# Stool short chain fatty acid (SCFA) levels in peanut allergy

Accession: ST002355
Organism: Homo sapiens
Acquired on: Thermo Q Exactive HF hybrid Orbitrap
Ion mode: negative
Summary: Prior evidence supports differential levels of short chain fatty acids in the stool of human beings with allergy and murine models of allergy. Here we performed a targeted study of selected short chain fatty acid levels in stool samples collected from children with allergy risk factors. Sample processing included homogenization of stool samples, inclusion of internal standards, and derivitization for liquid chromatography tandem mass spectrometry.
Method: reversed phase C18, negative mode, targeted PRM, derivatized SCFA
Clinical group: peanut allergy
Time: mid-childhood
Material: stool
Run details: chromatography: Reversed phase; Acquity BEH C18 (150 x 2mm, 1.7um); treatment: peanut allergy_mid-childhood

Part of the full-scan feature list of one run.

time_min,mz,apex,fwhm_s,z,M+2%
9.90,236.9790,6.5e3,11,-,-
9.90,254.8922,6.2e3,3,-,-
9.90,161.8932,5.8e3,2,-,-
9.90,174.9978,1.0e4,13,-,-
9.90,217.8537,6.8e3,7,-,-
9.90,257.0220,5.9e3,3,-,-
9.91,264.1184,7.6e3,2,-,-
9.91,382.9950,7.1e3,3,-,-
9.91,431.2292,7.0e3,1,-,-
9.91,187.0382,5.7e3,2,-,-
9.91,393.0197,7.6e3,28,-,-
9.91,321.0381,7.6e3,17,-,-
9.91,174.9141,7.4e3,9,-,-
9.91,409.0509,5.5e3,2,-,-
9.91,417.0374,5.5e3,4,-,-
9.91,370.1412,2.3e4,3,-,-
9.91,235.8614,1.6e4,11,-,-
9.91,375.2392,7.6e3,2,-,-
9.91,200.9191,6.2e3,3,-,-
9.91,219.8624,5.4e3,5,-,-
9.91,207.8775,5.3e3,6,-,-
9.92,359.9985,7.6e3,6,-,-
9.92,199.0004,6.0e3,3,-,-
9.92,286.9125,5.5e3,2,-,-
9.92,269.0020,5.2e3,3,-,-
9.92,158.8923,6.0e3,2,-,-
9.93,251.0926,9.0e3,9,-,-
9.93,282.9539,8.7e3,34,-,-
9.93,392.0049,8.3e3,32,-,-
9.93,327.9742,7.8e3,9,-,-
9.93,261.0165,7.2e3,1,-,-
9.93,377.0243,7.0e3,9,-,-
9.94,214.9934,8.6e3,6,-,-
9.94,251.0148,8.3e3,12,-,-
9.94,301.1299,7.7e3,4,-,-
9.94,212.9965,7.6e3,11,-,-
9.94,396.9946,7.3e3,1,-,-
9.94,196.8849,6.8e3,3,-,-
9.94,259.8561,5.9e3,3,-,-
9.94,314.8742,6.6e3,6,-,-
9.94,196.9839,6.0e3,4,-,-
9.94,154.9273,5.6e3,2,-,-
9.94,336.1760,2.1e4,5,-,-
9.94,273.0007,1.2e4,15,-,-
9.94,221.9027,6.8e3,2,-,-
9.94,181.0095,5.6e3,3,-,-
9.94,219.0084,5.6e3,2,-,-
9.95,329.0072,7.7e3,4,-,-
9.95,365.1406,6.2e3,3,-,-
9.95,234.1581,8.5e3,2,-,-
9.95,164.8947,7.5e3,9,-,-
9.95,349.0493,5.3e3,2,-,-
9.95,168.0295,5.1e3,2,-,-
9.96,184.8892,1.1e4,76,-,-
9.96,254.9898,9.4e3,35,-,-
9.96,164.9281,7.4e3,3,-,-
9.96,397.0106,6.9e3,3,-,-
9.96,227.9666,6.2e3,2,-,-
9.96,303.2179,1.4e4,3,-,-
9.96,367.0238,8.5e3,6,-,-
9.96,377.0446,8.2e3,7,-,-
9.96,429.0007,6.8e3,2,-,-
9.96,304.9175,6.8e3,2,-,-
9.96,483.0090,6.1e3,3,-,-
9.97,270.9813,7.4e3,7,-,-
9.97,453.0187,6.9e3,4,-,-
9.97,232.9445,6.9e3,9,-,-
9.97,318.8750,6.0e3,3,-,-
9.97,219.8452,7.3e3,4,-,-
9.97,352.9882,6.5e3,4,-,-
9.97,230.8998,6.2e3,4,-,-
9.98,311.8337,9.3e3,42,-,-
9.98,374.0141,7.9e3,10,-,-
9.98,356.9794,6.9e3,1,-,-
9.98,235.9902,1.5e4,6,-,-
9.98,353.0929,1.4e4,3,-,-
9.98,307.0873,1.4e4,3,-,-
9.98,256.9391,8.0e3,5,-,-
9.98,274.9925,7.2e3,1,-,-
9.98,301.1299,6.5e3,2,-,-
9.98,302.9914,5.7e3,2,-,-
9.98,477.0383,8.1e3,28,-,-
9.98,278.9870,6.8e3,2,-,-
9.98,189.8884,6.5e3,2,-,-
9.98,158.8922,6.4e3,2,-,-
9.99,251.0313,9.4e3,31,-,-
9.99,327.9742,8.2e3,14,-,-
9.99,394.9762,8.2e3,4,-,-
9.99,388.9859,7.4e3,3,-,-
9.99,375.8782,7.2e3,2,-,-
9.99,229.9009,5.9e3,2,-,-
9.99,335.0538,1.0e4,59,-,-
9.99,342.9837,6.7e3,3,-,-
9.99,221.9026,6.3e3,2,-,-
9.99,406.0205,5.9e3,2,-,-
9.99,200.9191,5.6e3,2,-,-
10.00,338.8259,2.5e4,4,-,-
10.00,329.0433,7.6e3,11,-,-
10.00,366.9838,6.0e3,2,-,-
10.00,342.8216,2.5e4,3,-,-
10.00,280.9829,2.4e4,6,-,-
10.00,302.8992,8.2e3,28,-,-
10.00,230.9888,6.3e3,3,-,-
10.00,298.8875,5.5e3,2,-,-
10.01,344.9955,8.3e3,3,-,-
10.01,261.0165,7.4e3,7,-,-
10.01,161.9128,6.4e3,3,-,-
10.01,367.0400,6.3e3,6,-,-
10.01,242.8746,7.0e3,4,-,-
10.01,153.8677,6.7e3,2,-,-
10.01,164.9281,6.3e3,1,-,-
10.01,212.9105,9.4e3,30,-,-
10.01,234.9341,8.2e3,8,-,-
10.01,250.1449,6.1e3,4,-,-
10.02,226.9006,7.4e3,6,-,-
10.02,224.9211,6.8e3,2,-,-
10.02,483.0092,7.6e3,6,-,-
10.02,345.0182,6.9e3,7,-,-
10.03,174.9971,9.2e3,12,-,-
10.03,313.0320,7.9e3,6,-,-
10.03,161.8932,7.0e3,4,-,-
10.03,168.0295,6.5e3,3,-,-
10.03,339.0286,1.8e4,61,-,-
10.03,266.1515,1.6e4,16,-,-
10.03,154.9953,7.1e3,7,-,-
10.03,174.9142,7.1e3,3,-,-
10.03,300.1607,7.1e3,2,-,-
10.04,450.0940,9.6e3,2,-,-
10.04,248.0799,8.8e3,5,-,-
10.04,259.9339,8.7e3,29,-,-
10.04,439.0031,8.0e3,9,-,-
10.04,429.0007,7.2e3,3,-,-
10.04,397.0102,6.8e3,2,-,-
10.04,245.0047,6.8e3,2,-,-
10.04,217.0091,5.9e3,3,-,-
10.04,406.0203,5.6e3,2,-,-
10.04,349.0296,7.6e3,8,-,-
10.04,305.0031,7.1e3,5,-,-
10.04,173.0812,7.0e3,4,-,-
10.04,287.9058,5.8e3,2,-,-
10.04,207.8776,5.8e3,2,-,-
10.05,208.0360,6.6e3,2,-,-
10.05,256.1020,1.3e4,4,-,-
10.05,449.0235,8.0e3,14,-,-
10.06,230.9088,7.9e3,12,-,-
10.06,249.9639,7.8e3,2,-,-
10.06,285.1264,7.3e3,5,-,-
10.06,192.8899,7.2e3,5,-,-
10.06,426.1175,1.0e4,3,-,-
10.06,235.8634,9.3e3,2,-,-
10.06,289.0280,7.3e3,6,-,-
10.06,242.9896,7.1e3,8,-,-
10.06,341.0952,1.6e4,3,-,-
10.06,212.9969,9.2e3,16,-,-
10.06,281.0419,6.3e3,2,-,-
10.07,208.0724,6.7e3,4,-,-
10.07,411.0102,8.6e3,37,-,-
10.07,377.0245,6.3e3,3,-,-
10.07,234.1581,6.0e3,3,-,-
10.08,330.0848,2.4e4,3,-,-
10.08,235.9902,1.6e4,9,-,-
10.08,192.9451,1.2e4,10,-,-
10.08,368.1144,9.7e3,1,-,-
10.08,248.0800,8.0e3,8,-,-
10.08,261.9274,7.3e3,3,-,-
10.08,176.9514,7.0e3,6,-,-
10.08,256.9392,6.6e3,3,-,-
10.08,424.0114,6.4e3,1,-,-
10.08,327.0277,6.2e3,2,-,-
10.08,265.9953,2.3e4,11,-,-
10.08,306.9988,1.4e4,41,-,-
10.08,469.0300,7.7e3,7,-,-
10.08,228.0625,7.5e3,2,-,-
10.08,158.8923,7.2e3,5,-,-
10.08,232.9445,7.1e3,7,-,-
10.08,219.8453,7.0e3,4,-,-
10.09,227.0421,2.3e4,3,-,-
10.09,259.9296,1.2e4,3,-,-
10.09,442.8944,1.1e4,58,-,-
10.09,243.9470,6.3e3,2,-,-
10.09,187.9413,8.3e3,9,-,-
10.09,291.0274,6.7e3,6,-,-
10.09,267.1440,6.1e3,4,-,-
10.10,361.9550,9.8e3,2,-,-
10.10,247.9238,8.7e3,2,-,-
10.10,430.9965,7.5e3,5,-,-
10.10,356.8310,7.5e3,2,-,-
10.10,242.8746,6.8e3,3,-,-
10.10,404.9808,6.5e3,5,-,-
10.10,342.9836,7.9e3,3,-,-
10.11,220.9841,1.3e4,12,-,-
10.11,209.9186,8.4e3,10,-,-
10.11,374.0142,7.9e3,3,-,-
10.11,259.9339,7.8e3,7,-,-
10.11,375.0088,6.9e3,3,-,-
10.11,466.9977,6.8e3,3,-,-
10.11,434.9915,6.5e3,3,-,-
10.12,313.0321,8.8e3,8,-,-
10.12,347.0136,7.7e3,2,-,-
10.12,317.0029,8.1e3,3,-,-
